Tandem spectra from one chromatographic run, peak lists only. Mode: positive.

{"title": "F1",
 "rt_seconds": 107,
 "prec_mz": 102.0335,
 "ms2": [[88.0238, 1000], [79.0175, 952], [97.0298, 815], [91.0249, 349], [100.0342, 344], [78.0683, 302], [83.0464, 291], [100.0143, 90], [95.0451, 79], [91.1245, 74]]}

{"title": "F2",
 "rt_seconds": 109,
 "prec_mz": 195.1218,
 "ms2": [[195.1202, 1000], [125.9548, 657], [179.1198, 590], [89.0618, 543], [107.0822, 533], [151.0299, 524], [133.0907, 514], [179.0388, 505], [149.1301, 495], [178.0956, 486], [163.0416, 428], [168.0889, 419], [168.9871, 400], [162.0809, 362], [170.9986, 362], [169.9603, 324], [172.9776, 286], [158.0388, 257], [176.9380, 248], [172.0688, 181], [137.0860, 162], [95.0819, 67], [86.9227, 48]]}

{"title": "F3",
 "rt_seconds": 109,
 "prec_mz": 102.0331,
 "ms2": [[88.0232, 1000], [79.0187, 783], [83.0066, 280], [100.0341, 266], [84.9561, 155], [79.0852, 140], [92.0778, 126], [80.9526, 111], [89.9855, 92], [88.0534, 68], [88.1224, 43], [95.0315, 24]]}

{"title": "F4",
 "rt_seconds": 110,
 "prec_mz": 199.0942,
 "ms2": [[199.0943, 1000], [181.0834, 354], [178.1089, 325], [162.0530, 317], [192.1434, 317], [149.0743, 301], [176.0174, 297], [112.0832, 289], [163.0797, 285], [177.0677, 285], [185.0772, 285], [163.1127, 281], [167.0471, 281], [94.0630, 276], [158.0021, 272], [182.0951, 268], [125.0979, 264], [160.0447, 264], [188.0290, 264], [111.0898, 252], [139.0390, 252], [152.0628, 252], [165.0891, 252], [183.0994, 252], [191.0893, 244], [95.0483, 240], [180.0832, 240], [158.0638, 236], [158.9649, 232], [195.0758, 232], [179.0799, 228], [177.9831, 224], [139.0766, 219], [135.0845, 215], [159.0126, 215], [179.0042, 215]]}

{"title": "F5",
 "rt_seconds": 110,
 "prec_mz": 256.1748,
 "ms2": [[239.1454, 1000], [161.0952, 645], [105.0347, 550], [127.0752, 456], [135.0429, 456], [163.0717, 456], [167.0697, 456], [215.0536, 456], [176.0559, 423], [178.1180, 423], [133.0865, 409], [161.0725, 403], [183.1066, 403], [246.0828, 403], [89.0610, 396], [196.0768, 396], [215.0186, 396], [232.9576, 396], [133.0655, 383], [199.1764, 383], [90.0638, 369], [125.0550, 369], [191.1058, 369], [164.0816, 349], [239.1727, 349], [240.1310, 349], [149.0621, 342], [157.0655, 335], [157.0855, 335], [195.1647, 329], [201.0438, 329], [209.0750, 329], [98.9771, 322], [199.0994, 322], [221.0780, 322], [177.1180, 315]]}

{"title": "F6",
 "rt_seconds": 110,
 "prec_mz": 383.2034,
 "ms2": [[223.0946, 1000], [225.1092, 876], [183.0983, 859], [181.0838, 349], [269.1683, 268], [259.0651, 255], [295.1882, 255], [171.0195, 243], [219.0489, 238], [325.1094, 238], [217.0847, 234], [315.0328, 234], [183.1383, 230], [283.0384, 230], [163.0619, 226], [223.0571, 226], [150.0493, 221], [185.0448, 221], [240.0325, 221], [259.1195, 221], [216.0519, 217], [224.0992, 217], [262.1002, 217], [277.0868, 217], [218.0789, 213], [327.1092, 213], [227.0868, 204], [239.0201, 204], [354.9709, 200], [205.0782, 192], [180.8257, 187], [221.0396, 187], [225.0692, 187], [238.0191, 187], [251.0164, 187], [279.0396, 187]]}

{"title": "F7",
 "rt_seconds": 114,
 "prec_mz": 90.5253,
 "ms2": [[88.0235, 1000], [79.0188, 578], [79.0340, 277], [78.9086, 183]]}

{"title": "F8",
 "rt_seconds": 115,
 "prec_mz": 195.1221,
 "ms2": [[133.0857, 1000], [87.0099, 736], [85.1047, 718], [165.0688, 663], [74.8746, 636], [166.0744, 636], [137.0559, 627], [164.0206, 600], [113.9623, 573], [172.9464, 564], [183.0759, 564], [135.0476, 527], [171.0430, 518], [89.0582, 491], [128.0453, 491], [144.0656, 491], [176.0755, 491], [105.0307, 482], [107.0864, 464], [178.0533, 454], [97.9592, 445], [184.0429, 445], [109.0271, 436], [126.9812, 418], [167.0878, 418], [154.9523, 409], [181.1147, 409], [193.0458, 409], [151.0642, 373], [177.0493, 364], [153.9418, 354], [171.9777, 354], [124.9528, 336], [161.0600, 336], [99.0801, 309], [101.0610, 300]]}

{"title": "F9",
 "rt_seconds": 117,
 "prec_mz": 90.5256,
 "ms2": [[88.5232, 1000], [79.0145, 784], [88.0224, 600], [79.0322, 467], [75.6819, 83]]}

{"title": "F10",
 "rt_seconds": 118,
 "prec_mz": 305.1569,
 "ms2": [[305.1583, 1000], [173.1032, 395], [112.0853, 299], [223.0928, 291], [121.0281, 271], [157.1254, 259], [181.0905, 259], [253.1156, 255], [286.1215, 255], [199.0642, 247], [219.0607, 247], [259.1018, 247], [239.0755, 243], [124.9661, 235], [227.0839, 235], [285.1717, 235], [107.0823, 231], [145.0504, 231], [169.9863, 227], [183.1000, 223], [154.0552, 219], [169.0414, 219], [200.0838, 215], [206.0760, 215], [275.0916, 215], [228.1247, 211], [127.1537, 207], [240.0603, 207], [263.0968, 203], [161.1331, 199], [238.0805, 199], [82.0655, 195], [124.0897, 195], [127.0775, 195], [241.0841, 195], [183.0731, 191]]}

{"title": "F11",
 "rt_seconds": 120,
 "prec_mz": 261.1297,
 "ms2": [[261.1313, 1000], [87.0433, 100], [141.0861, 94], [227.1628, 92], [252.1106, 76], [195.0397, 75], [179.0708, 70], [251.0821, 65], [225.0342, 62], [126.0776, 61], [147.0735, 61], [201.0749, 61], [194.1294, 60], [189.0774, 56], [99.0444, 54], [187.0788, 54], [186.0522, 53], [217.0906, 53], [207.0732, 52], [245.0298, 52], [165.0508, 51], [154.0971, 50], [215.0594, 50], [191.1031, 49], [153.0978, 48], [168.9148, 48], [225.1467, 48], [183.0973, 47], [131.0732, 45], [156.1027, 45], [209.1239, 45], [135.0452, 44], [165.0854, 44], [206.0645, 44], [219.1372, 44], [233.0655, 44]]}

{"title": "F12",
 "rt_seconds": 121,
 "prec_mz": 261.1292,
 "ms2": [[261.1305, 1000], [215.0855, 176], [143.1053, 137], [184.1328, 115], [123.0840, 110], [230.1138, 110], [201.1102, 109], [243.1264, 109], [162.0631, 107], [247.0943, 107], [185.1205, 105], [217.0466, 105], [112.0790, 102], [149.1301, 102], [242.0796, 101], [179.0894, 99], [243.0813, 99], [125.0962, 97], [234.0635, 96], [251.0951, 96], [258.1123, 96], [185.0799, 94], [208.8996, 94], [87.0432, 93], [182.0173, 93], [155.1107, 91], [165.0508, 91], [225.1478, 91], [209.1440, 89], [231.1071, 89], [254.0177, 89], [201.0833, 86], [221.0828, 86], [197.1176, 85], [232.1481, 85], [95.0519, 83]]}

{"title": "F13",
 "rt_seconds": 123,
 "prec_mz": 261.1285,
 "ms2": [[261.1275, 1000], [209.1152, 166], [117.0412, 136], [153.0963, 130], [242.1805, 130], [143.1100, 115], [228.0885, 111], [223.0867, 105], [87.0451, 103], [161.0674, 103], [189.1675, 102], [242.0758, 100], [227.1712, 98], [218.0436, 97], [222.1019, 97], [251.0730, 97], [160.0848, 93], [209.0807, 92], [243.1659, 92], [244.1311, 92], [160.0572, 90], [144.1680, 89], [189.1237, 89], [221.0691, 89], [184.1344, 87], [202.0882, 87], [251.1517, 87], [98.9780, 85], [126.0909, 85], [184.1020, 85], [226.0273, 85], [132.0994, 84], [101.0649, 82], [203.0389, 82], [227.0996, 82], [173.0796, 79]]}

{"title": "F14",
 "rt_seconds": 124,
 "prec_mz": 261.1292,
 "ms2": [[261.1285, 1000], [161.0665, 301], [184.1344, 198], [129.0957, 159], [243.1625, 153], [134.9343, 142], [183.0461, 140], [242.0975, 140], [137.0581, 138], [138.0397, 138], [139.0414, 135], [143.9962, 135], [181.0332, 135], [166.0279, 133], [237.0613, 133], [169.0672, 129], [251.0541, 129], [151.0812, 125], [167.0701, 125], [157.0605, 123], [186.1362, 120], [257.8951, 120], [87.0397, 118], [123.0840, 118], [153.0903, 118], [226.1440, 118], [149.0888, 116], [155.0685, 116], [210.0852, 116], [203.0276, 114], [242.2182, 114], [193.0483, 112], [242.0171, 112], [204.0516, 110], [219.0311, 110], [95.0490, 108]]}

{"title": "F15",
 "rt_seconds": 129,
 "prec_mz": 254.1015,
 "ms2": [[172.0970, 1000], [254.0991, 848], [239.1490, 583], [173.1006, 493], [235.1001, 403], [210.0536, 393], [218.0759, 308], [191.1278, 303], [239.0662, 294], [183.0596, 284], [220.1055, 284], [213.2294, 280], [137.0697, 275], [174.2272, 275], [234.0909, 275], [115.0068, 270], [230.1108, 265], [235.0744, 265], [180.0858, 261], [245.0733, 261], [201.0946, 256], [226.0782, 256], [157.0506, 246], [198.9884, 246], [243.0978, 246], [233.0251, 242], [199.0277, 237], [230.9953, 237], [97.0619, 232], [163.0709, 232], [197.0747, 228], [218.1699, 228], [137.1326, 223], [165.0891, 223], [219.0606, 218], [235.0378, 218]]}

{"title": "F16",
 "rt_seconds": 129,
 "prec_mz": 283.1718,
 "ms2": [[283.1740, 1000], [89.0598, 605], [251.0851, 472], [133.0860, 438], [177.1121, 323], [223.0960, 300], [185.0727, 265], [143.1067, 239], [125.0794, 228], [181.1279, 228], [210.0795, 228], [161.0624, 213], [219.1364, 205], [233.0413, 196], [252.0658, 196], [247.0163, 187], [226.1530, 184], [266.1336, 182], [275.1179, 182], [199.1174, 179], [259.0459, 176], [85.0533, 173], [211.0643, 173], [227.0569, 173], [242.0883, 173], [281.1258, 173], [87.0414, 170], [179.0788, 167], [269.2433, 167], [165.0891, 164], [157.0506, 161], [208.1016, 161], [158.9953, 158], [197.0817, 158], [124.0410, 156], [218.1200, 156]]}

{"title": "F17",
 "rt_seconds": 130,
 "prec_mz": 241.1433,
 "ms2": [[241.1402, 1000], [223.1376, 950], [225.1499, 755], [207.1348, 719], [181.0798, 583], [213.1104, 554], [165.0763, 511], [150.0615, 489], [183.1295, 489], [204.0914, 482], [137.0960, 468], [167.0629, 468], [200.0612, 468], [204.0403, 468], [221.1519, 468], [93.0687, 461], [201.1820, 461], [206.0874, 453], [201.0269, 446], [109.0637, 439], [218.0395, 439], [153.0918, 432], [177.0598, 425], [183.1052, 425], [199.1034, 425], [159.0778, 417], [96.0479, 410], [183.0650, 410], [152.1388, 403], [163.0188, 403], [155.0141, 374], [159.0051, 374], [95.0490, 360], [196.1380, 360], [143.1030, 352], [149.0937, 352]]}

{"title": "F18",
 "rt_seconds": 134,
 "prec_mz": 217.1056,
 "ms2": [[217.1034, 1000], [199.0983, 377], [111.0787, 355], [181.0853, 228], [183.1019, 211], [166.0946, 171], [153.0500, 166], [135.0830, 161], [153.0902, 161], [208.0586, 161], [105.0307, 159], [143.0714, 152], [202.1392, 145], [198.1827, 142], [201.1189, 142], [113.0959, 140], [123.0840, 140], [147.0350, 140], [92.0588, 137], [198.1256, 135], [158.0713, 130], [167.0337, 126], [127.0752, 123], [176.0163, 123], [176.0981, 123], [180.1033, 123], [93.0745, 121], [163.0239, 121], [143.0340, 118], [163.0417, 118], [159.1054, 116], [171.1131, 116], [147.0821, 111], [163.1204, 111], [101.0589, 107], [181.1279, 107]]}

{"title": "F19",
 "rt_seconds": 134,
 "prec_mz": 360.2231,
 "ms2": [[181.0489, 1000], [307.1737, 975], [113.0565, 362], [163.0759, 355], [360.2211, 341], [281.1325, 298], [185.0804, 258], [343.1678, 247], [236.0540, 244], [358.1947, 244], [173.0849, 240], [293.1287, 240], [201.1116, 229], [354.0988, 229], [171.0793, 222], [341.2430, 222], [195.0342, 219], [219.1265, 219], [308.1769, 219], [124.0122, 215], [181.1034, 215], [131.0711, 208], [135.0961, 208], [277.0703, 204], [341.1819, 204], [185.0070, 197], [243.0514, 197], [323.1336, 197], [279.0695, 194], [345.1509, 194], [235.0745, 190], [121.1003, 186], [221.1590, 186], [225.1525, 186], [239.0909, 186], [309.1743, 186]]}

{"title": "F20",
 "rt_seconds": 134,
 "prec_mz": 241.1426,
 "ms2": [[241.1440, 1000], [197.1138, 746], [141.0885, 688], [167.0697, 688], [233.9662, 536], [161.0650, 522], [201.0608, 493], [121.0675, 471], [153.0894, 471], [165.0764, 471], [223.1291, 471], [125.0995, 464], [165.0508, 457], [183.1027, 449], [86.0703, 442], [111.0584, 435], [197.0692, 420], [201.0270, 420], [79.9807, 413], [177.1347, 406], [197.0301, 406], [159.9693, 399], [173.0038, 399], [180.0726, 399], [181.0477, 399], [211.0778, 399], [149.0966, 391], [155.0686, 391], [207.0990, 391], [221.1165, 391], [225.1078, 391], [139.0742, 377], [176.0585, 377], [205.0782, 377], [207.2478, 377], [225.2003, 377]]}

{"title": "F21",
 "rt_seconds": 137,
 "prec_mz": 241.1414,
 "ms2": [[241.1411, 1000], [205.1208, 679], [223.0995, 605], [207.1369, 595], [127.0707, 568], [183.1066, 490], [107.0876, 479], [212.1333, 479], [208.0527, 374], [99.0486, 353], [157.1178, 347], [121.1002, 342], [153.1114, 342], [187.0814, 342], [225.1484, 342], [141.0939, 337], [151.0470, 337], [153.0905, 337], [111.0826, 321], [224.1255, 321], [149.0572, 316], [159.0652, 316], [199.0080, 316], [166.1406, 305], [166.0945, 300], [217.0759, 300], [100.0839, 295], [177.0147, 295], [149.0946, 290], [95.0470, 284], [85.0624, 279], [143.1005, 279], [188.1135, 279], [74.9795, 268], [217.0378, 268], [221.0868, 268]]}

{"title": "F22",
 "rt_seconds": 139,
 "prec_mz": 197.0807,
 "ms2": [[197.0788, 1000], [181.0854, 319], [151.0378, 281], [155.0651, 218], [163.0772, 182], [162.0581, 180], [179.0698, 171], [165.0917, 161], [173.0483, 152], [187.0815, 148], [151.0764, 146], [137.0970, 139], [102.9242, 126], [115.1326, 126], [152.0407, 126], [112.0390, 124], [184.0697, 124], [181.1199, 120], [112.0853, 118], [165.0406, 118], [180.0965, 118], [95.0484, 116], [94.0630, 113], [174.0750, 113], [115.0708, 109], [119.0458, 109], [123.0680, 109], [97.0266, 107], [178.0851, 107], [180.0672, 107], [111.0777, 105], [179.1089, 105], [139.0344, 103], [109.1017, 101], [138.8445, 101], [182.0607, 101]]}

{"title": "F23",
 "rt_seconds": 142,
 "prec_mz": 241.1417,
 "ms2": [[241.1406, 1000], [109.0664, 295], [225.1107, 252], [125.0950, 247], [199.0597, 242], [177.0888, 228], [153.0877, 225], [205.1186, 177], [185.0853, 173], [165.1299, 161], [219.0488, 158], [99.0446, 156], [109.1017, 156], [124.9949, 153], [126.0173, 153], [125.0438, 151], [229.0956, 151], [179.1745, 149], [206.8815, 149], [163.0746, 146], [223.0959, 146], [161.0548, 144], [181.1212, 144], [97.1010, 141], [155.0686, 141], [119.0415, 137], [206.1387, 137], [110.9997, 134], [121.0630, 134], [141.0882, 134], [213.0726, 134], [218.1552, 134], [230.1052, 134], [239.0816, 134], [93.0687, 130], [111.0374, 130]]}

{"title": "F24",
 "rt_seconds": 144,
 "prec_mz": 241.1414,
 "ms2": [[241.1427, 1000], [207.1349, 211], [165.0916, 198], [99.0433, 196], [153.0918, 178], [187.1086, 169], [223.1365, 163], [131.0936, 132], [163.0111, 130], [209.0836, 129], [101.0613, 125], [95.0471, 123], [99.0820, 123], [161.0958, 123], [217.0700, 123], [181.1205, 119], [219.0518, 119], [225.0063, 119], [126.0597, 117], [207.0967, 117], [142.0536, 115], [183.1010, 113], [152.1167, 111], [205.0924, 111], [118.0933, 109], [138.0398, 109], [165.0610, 109], [83.9384, 107], [108.0886, 107], [161.1280, 107], [201.1820, 106], [230.0716, 106], [182.0875, 104], [197.0423, 104], [201.0354, 104], [163.0771, 102]]}

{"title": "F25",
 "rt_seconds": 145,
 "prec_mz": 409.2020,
 "ms2": [[409.2018, 1000], [407.1886, 234], [391.1956, 186], [243.0524, 168], [209.0808, 129], [239.0693, 113], [139.1117, 103], [327.1740, 103], [265.1391, 94], [268.0735, 92], [365.1435, 91], [98.9198, 89], [229.1076, 89], [252.1327, 88], [289.0615, 88], [85.9449, 85], [300.1070, 83], [183.0976, 82], [169.0466, 80], [216.0577, 80], [320.1029, 80], [407.1204, 80], [99.0404, 79], [175.0548, 79], [250.1163, 79], [261.1236, 79], [381.1520, 79], [278.1561, 77], [259.1515, 76], [203.0702, 74], [348.2011, 74], [223.1463, 73], [245.1294, 73], [291.0831, 73], [166.9977, 71], [226.1650, 71]]}

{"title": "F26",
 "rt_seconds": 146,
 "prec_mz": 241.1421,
 "ms2": [[241.1416, 1000], [99.0444, 381], [123.0841, 196], [115.0388, 174], [207.1376, 170], [225.1459, 165], [131.0869, 162], [222.0802, 154], [179.1074, 145], [169.0776, 143], [183.1058, 143], [177.0888, 139], [194.1190, 112], [165.0919, 109], [113.0451, 106], [181.1236, 106], [179.1613, 100], [192.1021, 100], [144.0727, 99], [152.0555, 97], [185.0286, 96], [141.0177, 94], [229.0656, 94], [211.0518, 93], [141.0915, 91], [205.0894, 91], [161.1003, 88], [181.0839, 88], [223.1315, 88], [233.1095, 88], [163.1099, 87], [201.0778, 87], [211.0807, 87], [218.1377, 87], [101.0606, 86], [135.0453, 86]]}

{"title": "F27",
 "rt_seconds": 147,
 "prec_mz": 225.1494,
 "ms2": [[181.0502, 1000], [155.0721, 925], [207.1438, 917], [165.0870, 800], [149.0994, 650], [123.1206, 625], [113.1001, 617], [83.0483, 600], [191.1416, 575], [162.1392, 567], [209.1211, 567], [146.1107, 550], [143.0816, 542], [183.1014, 542], [184.1237, 542], [189.1256, 542], [166.1356, 525], [167.1091, 525], [202.0685, 525], [214.0839, 525], [127.0596, 508], [139.1259, 492], [166.0895, 492], [173.0980, 492], [113.0557, 483], [208.0615, 483], [139.0790, 475], [171.1079, 475], [106.0745, 467], [151.0715, 467], [209.1499, 467], [140.0443, 450], [124.1189, 442], [208.0959, 442], [99.0424, 433], [184.0725, 433]]}

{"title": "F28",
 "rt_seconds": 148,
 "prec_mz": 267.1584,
 "ms2": [[267.1591, 1000], [231.1347, 396], [246.0642, 365], [210.1171, 345], [249.1513, 337], [178.0931, 314], [249.1058, 282], [207.1416, 275], [256.1613, 275], [106.0356, 267], [108.0494, 267], [114.0918, 263], [121.0666, 259], [143.0852, 259], [144.0560, 259], [145.0217, 259], [233.1648, 259], [171.0143, 251], [232.1452, 251], [115.0729, 247], [109.0997, 243], [167.0723, 243], [191.1499, 243], [191.1041, 239], [159.0728, 235], [179.1041, 235], [139.0784, 231], [199.0951, 231], [193.0402, 227], [145.1007, 223], [173.0923, 220], [256.0563, 220], [85.1010, 216], [205.1335, 216], [221.1491, 216], [231.0136, 216]]}

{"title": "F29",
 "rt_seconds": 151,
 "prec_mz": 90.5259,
 "ms2": [[79.5190, 1000], [90.5238, 843], [79.0163, 828], [88.0217, 797]]}

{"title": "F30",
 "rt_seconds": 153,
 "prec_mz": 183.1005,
 "ms2": [[183.0997, 1000], [141.9569, 404], [158.9700, 352], [165.0918, 346], [160.0580, 259], [159.9666, 244], [180.0485, 241], [133.0678, 235], [150.0420, 235], [164.0816, 223], [97.0658, 211], [179.9818, 211], [125.0604, 202], [127.0797, 199], [119.0819, 196], [161.0546, 196], [141.0885, 193], [150.0664, 193], [123.0819, 190], [109.0997, 187], [173.0561, 184], [97.9697, 181], [99.0167, 178], [143.9533, 175], [99.0473, 172], [155.0686, 169], [157.1976, 166], [179.0282, 166], [121.1025, 163], [159.8435, 160], [98.9751, 157], [147.0792, 157], [142.0442, 154], [164.0627, 154], [94.8746, 148], [96.0889, 145]]}

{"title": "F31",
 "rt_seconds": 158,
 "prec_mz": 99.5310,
 "ms2": [[87.0043, 1000], [97.0276, 983], [88.0227, 800], [83.0429, 766]]}

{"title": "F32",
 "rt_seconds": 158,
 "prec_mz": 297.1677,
 "ms2": [[297.1688, 1000], [99.0444, 249], [239.1309, 184], [164.0689, 165], [226.1023, 162], [228.0677, 154], [263.0839, 154], [281.6996, 154], [95.0548, 151], [99.0840, 149], [159.0678, 149], [109.1101, 147], [183.0247, 145], [137.0815, 139], [181.0022, 139], [195.9655, 139], [117.0004, 136], [269.1130, 134], [250.2674, 132], [261.1815, 130], [272.0859, 130], [170.1937, 128], [239.0878, 128], [123.0786, 125], [147.1170, 125], [253.1631, 125], [203.0703, 123], [281.1292, 123], [135.0776, 121], [184.0752, 121], [191.1691, 121], [215.2082, 121], [280.1201, 121], [143.1054, 119], [173.1111, 119], [199.0390, 119]]}

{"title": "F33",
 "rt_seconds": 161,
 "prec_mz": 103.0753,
 "ms2": [[103.0736, 1000], [88.0225, 897], [75.0476, 416], [85.0606, 324], [77.0405, 303], [84.9615, 286]]}

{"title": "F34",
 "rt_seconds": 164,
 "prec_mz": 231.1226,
 "ms2": [[197.1221, 1000], [162.0476, 968], [172.0963, 915], [213.0375, 915], [209.0836, 809], [201.0833, 766], [116.0003, 755], [213.1092, 734], [222.0939, 691], [222.1346, 691], [125.0975, 681], [171.0896, 681], [191.0426, 670], [210.0967, 670], [87.0441, 649], [199.0613, 638], [129.0506, 627], [184.1681, 627], [214.1565, 617], [215.1323, 606], [213.0784, 596], [157.0804, 585], [185.1773, 585], [203.0645, 585], [181.0556, 575], [95.0858, 564], [173.0822, 553], [201.0579, 553], [221.1519, 553], [231.1199, 553], [150.0614, 542], [151.0910, 532], [202.0910, 532], [158.0163, 521], [173.1031, 521], [189.0828, 521]]}

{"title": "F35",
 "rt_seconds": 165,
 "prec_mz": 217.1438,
 "ms2": [[217.1416, 1000], [204.0820, 468], [196.0835, 464], [95.0842, 378], [183.0974, 378], [125.0948, 371], [201.1107, 338], [173.0823, 291], [206.0752, 291], [181.0878, 281], [195.0786, 277], [172.0506, 266], [107.0931, 252], [107.0246, 241], [163.0391, 241], [163.1305, 241], [144.8612, 238], [167.0568, 238], [101.0609, 230], [137.0995, 230], [163.0569, 230], [145.0527, 227], [169.1293, 219], [182.1381, 219], [205.0867, 216], [129.0551, 212], [113.0979, 209], [154.9894, 209], [156.0630, 209], [208.1102, 209], [187.0788, 205], [114.1279, 202], [187.0595, 198], [195.0536, 198], [97.0971, 191], [180.1045, 191]]}

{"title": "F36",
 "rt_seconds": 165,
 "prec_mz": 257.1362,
 "ms2": [[257.1353, 1000], [239.1413, 317], [141.0932, 184], [151.0397, 170], [239.1635, 170], [109.1017, 168], [139.1281, 168], [121.1046, 156], [163.0754, 156], [113.0578, 154], [162.0935, 154], [100.0461, 146], [239.1557, 146], [215.0303, 144], [233.0790, 142], [249.1225, 142], [109.0654, 138], [233.0547, 136], [168.1018, 130], [188.0863, 130], [215.0652, 130], [99.1196, 126], [181.1223, 126], [227.1168, 126], [105.0367, 124], [146.0433, 124], [150.0761, 124], [177.0941, 124], [140.0066, 122], [238.0774, 122], [238.1065, 122], [240.1033, 120], [240.9914, 120], [135.1228, 118], [187.0776, 118], [111.0792, 116]]}

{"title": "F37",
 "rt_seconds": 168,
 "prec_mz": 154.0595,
 "ms2": [[154.0591, 1000], [127.0355, 147], [141.0529, 120], [121.0466, 119], [95.0838, 94], [126.0663, 63], [128.0421, 57], [151.0320, 49], [109.0984, 43], [95.0498, 40], [150.0419, 37], [101.0380, 34], [119.0089, 34], [124.9882, 32], [128.9828, 30], [150.8369, 29], [86.0998, 29], [107.0883, 29], [136.0335, 26], [130.0258, 26]]}

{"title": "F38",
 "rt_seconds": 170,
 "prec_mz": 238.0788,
 "ms2": [[221.1128, 1000], [105.0313, 968], [238.0796, 827], [109.0789, 614], [161.1028, 614], [101.0709, 599], [169.0078, 575], [231.0619, 575], [149.1350, 527], [118.9678, 520], [99.0435, 496], [163.0759, 496], [228.0737, 496], [126.0419, 465], [135.0801, 465], [197.0542, 465], [210.1459, 465], [161.0583, 457], [220.1047, 457], [167.0402, 449], [124.0410, 441], [127.0976, 441], [201.1285, 441], [216.0812, 433], [216.1163, 433], [151.0942, 409], [167.1083, 409], [222.0695, 409], [117.0939, 402], [133.0656, 402], [151.0749, 394], [193.0844, 394], [194.1550, 394], [131.0846, 370], [177.1101, 370], [87.0433, 362]]}

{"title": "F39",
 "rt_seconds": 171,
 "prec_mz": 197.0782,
 "ms2": [[197.0817, 1000], [179.1033, 714], [187.0798, 627], [149.0306, 541], [151.0740, 503], [121.1025, 472], [91.0676, 466], [133.0656, 447], [128.0475, 428], [177.0863, 428], [137.0326, 422], [165.0559, 422], [173.0491, 410], [98.0595, 397], [180.0602, 397], [185.0502, 391], [105.0347, 385], [181.0905, 385], [139.1071, 373], [186.0740, 373], [166.0511, 354], [176.0243, 354], [179.1376, 354], [151.1033, 342], [166.0254, 342], [154.0922, 335], [135.0822, 317], [136.0133, 317], [140.0819, 317], [169.0983, 317], [123.0796, 311], [99.0425, 292], [135.0083, 267], [114.0918, 261], [141.0531, 255], [153.1238, 255]]}

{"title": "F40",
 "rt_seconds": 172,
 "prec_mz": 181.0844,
 "ms2": [[108.0824, 1000], [181.0842, 811], [165.0891, 735], [118.0328, 651], [133.0587, 576], [138.0702, 576], [150.0627, 576], [160.0774, 561], [115.0601, 545], [99.0424, 530], [95.9739, 500], [125.0839, 455], [147.0398, 455], [113.0303, 432], [157.0207, 432], [105.0368, 424], [124.0764, 424], [153.0574, 424], [80.0482, 417], [95.0490, 417], [170.0822, 417], [141.9605, 402], [151.1106, 394], [168.0528, 394], [169.0544, 394], [111.0773, 386], [157.9743, 379], [121.0675, 364], [159.0437, 364], [170.1340, 364], [81.0671, 356], [160.0497, 341], [113.9602, 333], [135.0753, 333], [159.0778, 333]]}

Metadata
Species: Homo sapiens
Mass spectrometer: maXis (Bruker Daltonics maXis series)
Study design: Human stool samples were profiled to compare high and low biomass swab and extraction approaches by LC-MS/MS. Runs include a dilution series of a stool sample and plate-based swab extractions.
Preparation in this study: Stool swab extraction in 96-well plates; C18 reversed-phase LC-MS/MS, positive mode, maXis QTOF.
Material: human stool
Project: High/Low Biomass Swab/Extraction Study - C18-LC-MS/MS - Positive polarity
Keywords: HighBiomass, LowBiomass
MassIVE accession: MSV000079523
